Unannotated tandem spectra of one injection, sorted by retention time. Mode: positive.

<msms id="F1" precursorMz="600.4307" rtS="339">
<m_z>101.059 117.090 137.132 142.937 173.019 175.128 200.192 269.139 291.217 311.123 321.146 337.113 381.230 540.387 562.362 583.403 598.425 600.423</m_z>
<intensity>100 61 46 50 53 46 69 44 51 87 56 54 46 44 44 79 67 63</intensity>
</msms>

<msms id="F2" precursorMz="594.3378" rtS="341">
<m_z>123.036 215.164 241.166 247.169 250.181 281.134 285.205 311.127 321.257 325.177 335.183 335.221 337.103 338.107 339.111 339.252 359.140 441.307</m_z>
<intensity>6 6 9 7 6 7 6 15 6 6 6 6 100 18 6 11 6 7</intensity>
</msms>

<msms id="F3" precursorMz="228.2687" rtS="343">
<m_z>81.069 93.069 105.035 107.087 127.078 137.999 149.057 149.074 164.934 191.142 228.267</m_z>
<intensity>51 47 71 61 35 19 13 49 32 33 100</intensity>
</msms>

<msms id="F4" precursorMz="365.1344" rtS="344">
<m_z>76.037 133.097 140.121 158.077 182.086 183.096 209.150 243.094 275.166 278.175 283.224 319.278 322.219 325.148 331.173 341.138 349.278 363.205</m_z>
<intensity>98 79 91 100 65 89 65 100 74 82 75 72 93 74 84 75 86 91</intensity>
</msms>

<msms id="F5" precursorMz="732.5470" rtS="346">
<m_z>99.082 117.091 159.112 171.108 175.132 183.096 211.128 233.174 242.162 269.220 277.211 282.162 341.255 361.185 473.997 503.296 611.299 732.555</m_z>
<intensity>63 60 52 44 84 58 45 53 53 54 47 65 47 50 47 56 53 100</intensity>
</msms>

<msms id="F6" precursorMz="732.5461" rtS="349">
<m_z>115.073 117.091 133.086 295.215 297.162 354.211 393.231 414.260 420.148 445.241 537.816 571.175 575.406 588.122 684.452 715.496 730.474 732.553</m_z>
<intensity>63 47 52 42 41 34 36 34 36 48 40 34 37 34 35 34 35 100</intensity>
</msms>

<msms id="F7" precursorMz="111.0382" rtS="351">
<m_z>88.000 88.021 97.029 99.013 106.034 108.863 111.038</m_z>
<intensity>100 85 83 76 59 27 54</intensity>
</msms>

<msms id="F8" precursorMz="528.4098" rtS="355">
<m_z>100.024 107.084 177.108 185.192 211.075 229.214 231.181 272.221 305.218 315.235 316.183 431.354 470.282 473.350 511.384 511.454 526.325 528.408</m_z>
<intensity>42 33 30 32 34 36 31 52 31 35 31 32 29 30 49 30 30 100</intensity>
</msms>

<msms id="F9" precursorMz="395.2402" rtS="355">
<m_z>120.082 137.139 161.134 199.167 209.191 219.134 237.180 266.108 283.077 319.261 333.180 336.163 338.291 361.204 364.202 379.249 379.301 393.192</m_z>
<intensity>60 100 63 73 62 64 94 78 64 83 72 99 69 73 71 65 68 68</intensity>
</msms>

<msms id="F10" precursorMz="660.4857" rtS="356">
<m_z>78.912 133.087 159.014 173.132 217.149 255.142 293.136 316.188 355.252 373.299 494.146 555.402 603.392 609.383 624.398 626.073 658.475 660.488</m_z>
<intensity>33 30 25 25 25 34 24 34 31 26 24 24 25 27 24 26 36 100</intensity>
</msms>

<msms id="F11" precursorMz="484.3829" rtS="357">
<m_z>84.104 121.064 133.097 141.091 147.096 170.059 177.115 177.149 207.174 293.170 301.113 319.268 330.237 405.211 426.254 449.273 467.355 481.302</m_z>
<intensity>38 41 47 44 35 49 33 42 32 31 32 31 37 31 33 33 100 33</intensity>
</msms>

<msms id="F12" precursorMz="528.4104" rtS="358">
<m_z>125.098 127.080 132.090 140.071 143.109 154.126 165.126 196.121 197.091 217.199 229.928 238.299 265.155 413.262 415.259 514.372 526.065 528.411</m_z>
<intensity>50 46 52 43 58 62 53 45 50 43 46 60 50 43 45 47 52 100</intensity>
</msms>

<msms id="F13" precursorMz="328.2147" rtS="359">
<m_z>95.051 111.075 165.095 169.192 183.082 194.127 231.233 231.278 233.235 248.257 253.139 268.174 281.230 282.272 295.192 309.211 311.215 313.251</m_z>
<intensity>25 25 44 33 30 26 100 36 28 81 32 27 27 25 27 33 28 27</intensity>
</msms>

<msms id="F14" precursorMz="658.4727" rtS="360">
<m_z>101.060 133.088 235.173 253.213 275.140 287.287 340.257 351.276 361.231 379.679 391.247 418.231 425.277 551.297 621.427 627.332 655.449 658.477</m_z>
<intensity>100 33 22 22 22 24 24 23 23 26 24 25 23 25 24 22 23 34</intensity>
</msms>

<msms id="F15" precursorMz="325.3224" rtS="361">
<m_z>95.090 99.077 119.088 129.057 142.937 153.083 227.112 228.096 231.233 248.257 251.045 281.294 303.262 303.671 307.194 309.228 323.306 325.322</m_z>
<intensity>5 7 6 6 6 7 5 7 9 6 9 10 5 8 6 7 12 100</intensity>
</msms>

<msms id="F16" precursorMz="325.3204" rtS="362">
<m_z>85.102 115.079 142.942 153.138 165.100 169.064 218.108 228.087 231.232 233.034 248.270 251.072 282.278 291.053 314.677 318.657 323.307 325.320</m_z>
<intensity>10 11 10 11 14 11 11 10 11 15 14 10 10 10 11 15 14 100</intensity>
</msms>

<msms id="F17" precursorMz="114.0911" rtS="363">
<m_z>104.952 114.092</m_z>
<intensity>10 100</intensity>
</msms>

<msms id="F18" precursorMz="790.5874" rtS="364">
<m_z>153.116 157.122 199.170 253.142 261.169 291.185 334.175 369.093 387.227 404.246 461.247 523.346 628.527 655.326 661.421 757.513 788.959 790.584</m_z>
<intensity>56 47 72 40 42 42 59 48 38 41 45 52 39 41 46 41 50 100</intensity>
</msms>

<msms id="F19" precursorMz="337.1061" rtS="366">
<m_z>103.109 135.005 142.940 156.137 177.122 186.137 191.015 253.212 254.209 269.135 271.050 281.184 287.280 301.171 307.877 316.185 335.234 337.109</m_z>
<intensity>38 43 39 30 29 26 29 36 22 21 32 35 28 32 20 39 37 100</intensity>
</msms>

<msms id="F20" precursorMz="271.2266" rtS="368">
<m_z>96.085 109.102 119.082 121.103 139.143 141.122 151.151 155.142 156.139 192.055 193.051 207.209 212.908 225.226 231.172 235.208 251.775 255.231</m_z>
<intensity>59 65 53 67 46 65 87 54 75 74 72 43 70 32 53 59 100 63</intensity>
</msms>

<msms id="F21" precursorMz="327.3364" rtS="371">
<m_z>110.103 125.133 127.109 135.114 174.080 184.127 195.134 223.160 245.229 251.223 273.188 282.287 283.332 293.183 310.321 311.312 312.270 327.338</m_z>
<intensity>36 36 36 30 53 41 33 29 35 31 28 100 43 28 34 46 28 86</intensity>
</msms>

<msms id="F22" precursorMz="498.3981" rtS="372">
<m_z>115.115 116.111 133.085 165.098 173.154 189.149 199.201 236.156 267.225 268.171 291.219 293.201 304.180 439.310 463.299 480.926 481.377 486.838</m_z>
<intensity>50 42 44 47 100 42 47 40 40 54 46 40 42 40 42 56 54 56</intensity>
</msms>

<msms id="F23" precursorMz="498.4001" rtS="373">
<m_z>115.112 116.117 149.097 173.151 177.144 240.079 244.084 270.252 271.119 287.159 343.208 379.245 394.170 431.259 455.128 481.374 495.262 498.394</m_z>
<intensity>64 58 47 100 56 42 53 45 52 44 58 43 48 49 45 95 75 74</intensity>
</msms>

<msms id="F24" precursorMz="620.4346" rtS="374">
<m_z>89.054 95.043 133.085 157.080 209.122 234.192 250.877 277.216 278.233 288.913 310.324 347.227 371.174 540.017 543.339 603.415 604.432 620.435</m_z>
<intensity>22 25 51 21 22 23 23 45 21 23 22 23 27 27 29 42 23 100</intensity>
</msms>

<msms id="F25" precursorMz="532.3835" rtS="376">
<m_z>90.063 133.091 165.088 177.123 233.193 278.219 287.176 393.287 403.227 429.272 476.867 497.373 513.199 515.360 515.428 516.361 517.367 532.386</m_z>
<intensity>29 21 32 23 34 29 23 22 34 21 24 21 21 59 21 25 25 100</intensity>
</msms>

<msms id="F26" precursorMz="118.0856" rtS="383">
<m_z>118.086 118.110</m_z>
<intensity>100 15</intensity>
</msms>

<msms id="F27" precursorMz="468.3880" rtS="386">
<m_z>85.100 95.086 97.099 101.094 113.134 123.113 141.115 202.134 245.191 255.228 309.239 355.975 405.310 409.206 451.364 453.310 466.363 468.381</m_z>
<intensity>57 62 43 47 56 67 48 49 49 49 50 44 47 47 100 43 48 65</intensity>
</msms>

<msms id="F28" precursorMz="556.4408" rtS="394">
<m_z>91.053 93.075 95.084 125.096 133.040 133.086 173.157 175.136 229.112 231.192 350.267 421.302 437.262 498.860 504.362 507.368 539.406 556.449</m_z>
<intensity>28 30 48 45 28 29 29 26 29 49 26 33 36 36 28 29 32 100</intensity>
</msms>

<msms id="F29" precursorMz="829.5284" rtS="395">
<m_z>117.092 118.097 133.088 171.100 175.133 177.112 196.132 294.680 302.276 413.189 429.160 716.511 732.543 733.553 734.540 737.504 809.564 826.486</m_z>
<intensity>10 11 14 12 10 17 11 11 13 11 11 13 100 24 10 17 14 10</intensity>
</msms>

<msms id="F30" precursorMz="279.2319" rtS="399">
<m_z>91.051 117.071 137.132 141.120 149.021 151.025 153.123 167.126 174.899 180.082 205.079 216.876 220.929 233.131 233.195 261.233 263.236 279.229</m_z>
<intensity>32 26 28 33 100 29 26 34 29 33 33 30 31 33 31 23 24 63</intensity>
</msms>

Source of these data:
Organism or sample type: Homo sapiens
MS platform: maXis
This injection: time: week 9; material: skin swab, Arm; treatment: personal products resumed; clinical group: healthy; method: C18 positive ESI, maXis Q-TOF
Title: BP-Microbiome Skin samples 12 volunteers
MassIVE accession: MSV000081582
